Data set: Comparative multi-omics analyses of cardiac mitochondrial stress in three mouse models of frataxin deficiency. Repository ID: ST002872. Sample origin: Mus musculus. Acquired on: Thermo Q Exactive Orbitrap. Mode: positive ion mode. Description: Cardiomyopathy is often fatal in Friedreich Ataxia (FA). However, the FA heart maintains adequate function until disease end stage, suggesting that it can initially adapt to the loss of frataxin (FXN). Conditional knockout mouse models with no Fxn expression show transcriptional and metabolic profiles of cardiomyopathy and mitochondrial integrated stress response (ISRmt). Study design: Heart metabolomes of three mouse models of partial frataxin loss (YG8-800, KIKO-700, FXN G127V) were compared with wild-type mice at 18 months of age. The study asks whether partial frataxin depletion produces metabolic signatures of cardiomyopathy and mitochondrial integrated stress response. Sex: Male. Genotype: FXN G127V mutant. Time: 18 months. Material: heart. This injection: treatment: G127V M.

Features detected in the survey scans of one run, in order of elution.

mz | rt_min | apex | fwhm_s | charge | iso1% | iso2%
144.102 | 10.71 | 7.3e4 | 23 | - | - | -
207.078 | 10.71 | 7.0e4 | 28 | - | - | -
358.197 | 10.71 | 6.5e4 | 11 | - | - | -
419.075 | 10.71 | 5.9e4 | 7 | - | - | -
633.120 | 10.71 | 5.5e4 | 5 | - | - | -
122.060 | 10.71 | 5.4e4 | 10 | - | - | -
124.024 | 10.71 | 4.8e4 | 22 | - | - | -
104.107 | 10.73 | 1.5e5 | 27 | - | - | -
229.155 | 10.73 | 1.4e5 | 39 | - | - | -
166.052 | 10.73 | 1.2e5 | 15 | - | - | -
201.054 | 10.73 | 1.1e5 | 10 | - | - | -
435.053 | 10.73 | 9.7e4 | 6 | - | - | -
229.067 | 10.73 | 9.6e4 | 12 | - | - | -
225.054 | 10.73 | 9.3e4 | 9 | - | - | -
208.075 | 10.73 | 9.2e4 | 32 | - | - | -
227.124 | 10.73 | 9.0e4 | 16 | - | - | -
810.133 | 10.73 | 9.0e4 | 25 | - | - | -
132.071 | 10.73 | 8.5e4 | 5 | - | - | -
182.081 | 10.73 | 6.7e4 | 27 | - | - | -
151.048 | 10.73 | 6.2e4 | 5 | - | - | -
163.116 | 10.73 | 5.7e4 | 6 | - | - | -
183.087 | 10.73 | 5.4e4 | 12 | - | - | -
112.076 | 10.73 | 5.3e4 | 39 | - | - | -
154.005 | 10.73 | 4.9e4 | 21 | - | - | -
181.097 | 10.73 | 4.7e4 | 15 | - | - | -
203.114 | 10.73 | 4.4e4 | 11 | - | - | -
258.075 | 10.75 | 1.6e5 | 7 | - | - | -
508.105 | 10.75 | 1.1e5 | 6 | - | - | -
153.066 | 10.75 | 1.1e5 | 415 | - | - | -
143.082 | 10.75 | 7.8e4 | 24 | - | - | -
382.172 | 10.75 | 7.3e4 | 11 | - | - | -
203.223 | 10.75 | 6.2e4 | 10 | - | - | -
397.124 | 10.75 | 4.5e4 | 10 | - | - | -
291.155 | 10.75 | 4.4e4 | 10 | - | - | -
156.138 | 10.75 | 4.2e4 | 29 | - | - | -
187.108 | 10.75 | 4.1e4 | 26 | - | - | -
178.123 | 10.75 | 4.0e4 | 9 | - | - | -
173.092 | 10.75 | 3.8e4 | 15 | - | - | -
74.071 | 10.75 | 3.5e4 | 9 | - | - | -
914.147 | 10.77 | 2.7e5 | 9 | 1 | 27 | -
367.121 | 10.77 | 2.1e5 | 12 | - | - | -
170.058 | 10.77 | 1.8e5 | 16 | - | - | -
130.046 | 10.77 | 1.5e5 | 10 | - | - | -
936.126 | 10.77 | 1.3e5 | 7 | - | - | -
273.108 | 10.77 | 1.2e5 | 15 | - | - | -
200.023 | 10.77 | 1.0e5 | 90 | - | - | -
73.901 | 10.77 | 9.3e4 | 6 | - | - | -
127.087 | 10.77 | 9.2e4 | 411 | - | - | -
132.082 | 10.77 | 8.5e4 | 20 | - | - | -
333.177 | 10.77 | 6.3e4 | 10 | - | - | -
186.088 | 10.77 | 5.6e4 | 17 | - | - | -
141.102 | 10.77 | 4.9e4 | 10 | - | - | -
146.060 | 10.77 | 4.0e4 | 22 | - | - | -
203.126 | 10.77 | 3.3e4 | 11 | - | - | -
73.788 | 10.79 | 2.4e5 | 6 | - | - | -
358.164 | 10.79 | 1.6e5 | 12 | - | - | -
170.092 | 10.79 | 1.3e5 | 28 | - | - | -
218.102 | 10.79 | 8.1e4 | 36 | - | - | -
132.072 | 10.79 | 8.1e4 | 18 | - | - | -
169.986 | 10.79 | 8.0e4 | 12 | - | - | -
165.114 | 10.79 | 8.0e4 | 160 | - | - | -
148.097 | 10.79 | 7.4e4 | 17 | - | - | -
212.083 | 10.79 | 6.6e4 | 10 | - | - | -
106.086 | 10.79 | 6.2e4 | 23 | - | - | -
343.165 | 10.79 | 5.2e4 | 15 | - | - | -
172.097 | 10.79 | 4.9e4 | 24 | - | - | -
114.061 | 10.79 | 4.5e4 | 10 | - | - | -
248.149 | 10.79 | 4.2e4 | 9 | - | - | -
123.092 | 10.79 | 4.2e4 | 11 | - | - | -
862.628 | 10.79 | 3.6e4 | 5 | - | - | -
811.113 | 10.82 | 2.2e5 | 11 | - | - | -
304.096 | 10.82 | 2.0e5 | 11 | - | - | -
252.144 | 10.82 | 9.0e4 | 29 | - | - | -
737.613 | 10.82 | 9.0e4 | 9 | - | - | -
288.119 | 10.82 | 7.6e4 | 13 | - | - | -
213.160 | 10.82 | 7.2e4 | 40 | - | - | -
134.058 | 10.82 | 6.3e4 | 12 | - | - | -
245.107 | 10.82 | 5.8e4 | 18 | - | - | -
177.025 | 10.82 | 5.4e4 | 10 | - | - | -
296.022 | 10.82 | 5.2e4 | 6 | - | - | -
153.102 | 10.82 | 4.5e4 | 5 | - | - | -
162.132 | 10.82 | 3.9e4 | 9 | - | - | -
349.118 | 10.84 | 2.4e5 | 20 | - | - | -
73.901 | 10.84 | 1.3e5 | 7 | - | - | -
247.129 | 10.84 | 6.2e4 | 11 | - | - | -
140.071 | 10.84 | 5.6e4 | 21 | - | - | -
372.050 | 10.84 | 5.6e4 | 6 | - | - | -
156.070 | 10.84 | 5.2e4 | 12 | - | - | -
185.092 | 10.84 | 4.9e4 | 28 | - | - | -
253.061 | 10.84 | 4.5e4 | 7 | - | - | -
215.052 | 10.84 | 4.2e4 | 7 | - | - | -
154.086 | 10.84 | 3.3e4 | 9 | - | - | -
542.069 | 10.86 | 3.3e5 | 10 | 1 | 19 | -
266.123 | 10.86 | 1.9e5 | 12 | - | - | -
163.071 | 10.86 | 1.8e5 | 14 | - | - | -
155.043 | 10.86 | 1.7e5 | 12 | - | - | -
675.103 | 10.86 | 1.6e5 | 9 | 2 | 77 | -
76.041 | 10.86 | 1.1e5 | 6 | - | - | -
157.061 | 10.86 | 9.8e4 | 13 | - | - | -
298.088 | 10.86 | 9.3e4 | 10 | - | - | -
524.058 | 10.86 | 7.4e4 | 7 | - | - | -
115.050 | 10.86 | 6.4e4 | 23 | - | - | -
435.161 | 10.86 | 6.3e4 | 14 | - | - | -
245.114 | 10.86 | 5.3e4 | 12 | - | - | -
272.080 | 10.86 | 5.3e4 | 7 | - | - | -
123.051 | 10.86 | 5.1e4 | 20 | - | - | -
175.108 | 10.86 | 4.7e4 | 22 | - | - | -
259.191 | 10.86 | 4.2e4 | 27 | - | - | -
124.052 | 10.86 | 3.6e4 | 6 | - | - | -
258.110 | 10.88 | 2.8e5 | 18 | - | - | -
230.096 | 10.88 | 1.6e5 | 12 | - | - | -
233.113 | 10.88 | 1.4e5 | 10 | - | - | -
114.071 | 10.88 | 1.1e5 | 21 | - | - | -
329.149 | 10.88 | 9.7e4 | 14 | - | - | -
683.091 | 10.88 | 8.8e4 | 9 | - | - | -
428.037 | 10.88 | 8.7e4 | 9 | - | - | -
132.073 | 10.88 | 8.2e4 | 9 | - | - | -
676.104 | 10.88 | 8.1e4 | 12 | - | - | -
351.535 | 10.88 | 6.5e4 | 9 | - | - | -
276.066 | 10.88 | 6.5e4 | 6 | - | - | -
724.084 | 10.88 | 6.3e4 | 6 | - | - | -
284.080 | 10.88 | 5.4e4 | 9 | - | - | -
74.024 | 10.88 | 5.4e4 | 13 | - | - | -
610.184 | 10.88 | 5.1e4 | 32 | - | - | -
246.080 | 10.88 | 5.0e4 | 11 | - | - | -
373.322 | 10.88 | 4.5e4 | 20 | - | - | -
234.088 | 10.88 | 4.3e4 | 15 | - | - | -
142.061 | 10.88 | 4.1e4 | 21 | - | - | -
219.098 | 10.88 | 3.9e4 | 11 | - | - | -
302.135 | 10.88 | 3.8e4 | 11 | - | - | -
122.086 | 10.88 | 3.7e4 | 7 | - | - | -
168.069 | 10.88 | 3.5e4 | 10 | - | - | -
288.106 | 10.88 | 3.4e4 | 10 | - | - | -
190.107 | 10.90 | 3.0e5 | 26 | - | - | -
198.089 | 10.90 | 2.0e5 | 10 | - | - | -
198.011 | 10.90 | 1.6e5 | 18 | - | - | -
231.098 | 10.90 | 1.5e5 | 20 | - | - | -
164.082 | 10.90 | 1.3e5 | 15 | - | - | -
209.104 | 10.90 | 1.1e5 | 11 | - | - | -
329.193 | 10.90 | 1.0e5 | 15 | - | - | -
371.551 | 10.90 | 8.5e4 | 7 | - | - | -
157.074 | 10.90 | 8.3e4 | 17 | - | - | -
213.094 | 10.90 | 7.6e4 | 15 | - | - | -
166.098 | 10.90 | 6.6e4 | 23 | - | - | -
172.072 | 10.90 | 6.2e4 | 13 | - | - | -
116.107 | 10.90 | 6.1e4 | 34 | - | - | -
269.136 | 10.90 | 5.9e4 | 12 | - | - | -
890.222 | 10.90 | 5.4e4 | 7 | - | - | -
294.130 | 10.90 | 5.3e4 | 15 | - | - | -
200.008 | 10.90 | 4.6e4 | 15 | - | - | -
228.098 | 10.90 | 4.0e4 | 7 | - | - | -
101.035 | 10.90 | 3.9e4 | 11 | - | - | -
211.097 | 10.90 | 3.7e4 | 18 | - | - | -
182.093 | 10.90 | 3.5e4 | 10 | - | - | -
228.111 | 10.92 | 2.7e5 | 11 | - | - | -
181.108 | 10.92 | 2.5e5 | 12 | - | - | -
239.139 | 10.92 | 1.7e5 | 20 | - | - | -
148.061 | 10.92 | 1.5e5 | 13 | - | - | -
150.076 | 10.92 | 1.3e5 | 11 | - | - | -
99.055 | 10.92 | 1.2e5 | 44 | - | - | -
438.202 | 10.92 | 1.2e5 | 10 | - | - | -
204.134 | 10.92 | 1.1e5 | 17 | - | - | -
323.145 | 10.92 | 1.0e5 | 11 | - | - | -
879.173 | 10.92 | 9.3e4 | 7 | - | - | -
270.148 | 10.92 | 9.0e4 | 18 | - | - | -
152.082 | 10.92 | 8.6e4 | 39 | - | - | -
246.156 | 10.92 | 8.4e4 | 12 | - | - | -
320.091 | 10.92 | 8.3e4 | 11 | - | - | -
244.166 | 10.92 | 6.8e4 | 17 | - | - | -
327.008 | 10.92 | 5.4e4 | 24 | - | - | -
180.077 | 10.92 | 4.8e4 | 12 | - | - | -
708.080 | 10.92 | 4.7e4 | 9 | - | - | -
108.081 | 10.92 | 4.0e4 | 31 | - | - | -
133.076 | 10.92 | 2.5e4 | 7 | - | - | -
249.096 | 10.94 | 3.1e5 | 10 | - | - | -
234.077 | 10.94 | 1.0e5 | 16 | - | - | -
241.155 | 10.94 | 5.6e4 | 23 | - | - | -
111.092 | 10.94 | 4.3e4 | 22 | - | - | -
180.102 | 10.94 | 3.8e4 | 10 | - | - | -
191.164 | 10.94 | 3.5e4 | 15 | - | - | -
269.115 | 10.96 | 3.3e5 | 9 | 2 | 33 | -
537.223 | 10.96 | 3.1e5 | 12 | 1 | 27 | -
238.045 | 10.96 | 2.6e5 | 9 | - | - | -
272.172 | 10.96 | 1.9e5 | 9 | - | - | -
365.105 | 10.96 | 1.5e5 | 11 | - | - | -
338.156 | 10.96 | 1.2e5 | 12 | - | - | -
194.058 | 10.96 | 9.9e4 | 12 | - | - | -
315.239 | 10.96 | 7.4e4 | 15 | - | - | -
72.081 | 10.96 | 5.6e4 | 29 | - | - | -
164.128 | 10.96 | 5.5e4 | 22 | - | - | -
175.119 | 10.96 | 5.4e4 | 15 | - | - | -
684.203 | 10.96 | 5.4e4 | 20 | - | - | -
112.087 | 10.96 | 5.0e4 | 29 | - | - | -
301.187 | 10.96 | 4.5e4 | 10 | - | - | -
122.077 | 10.96 | 4.3e4 | 16 | - | - | -
156.984 | 10.96 | 4.0e4 | 11 | - | - | -
218.150 | 10.96 | 3.8e4 | 6 | - | - | -
416.373 | 10.96 | 3.4e4 | 18 | - | - | -
637.136 | 10.98 | 1.9e5 | 6 | - | - | -
298.097 | 10.98 | 8.4e4 | 12 | - | - | -
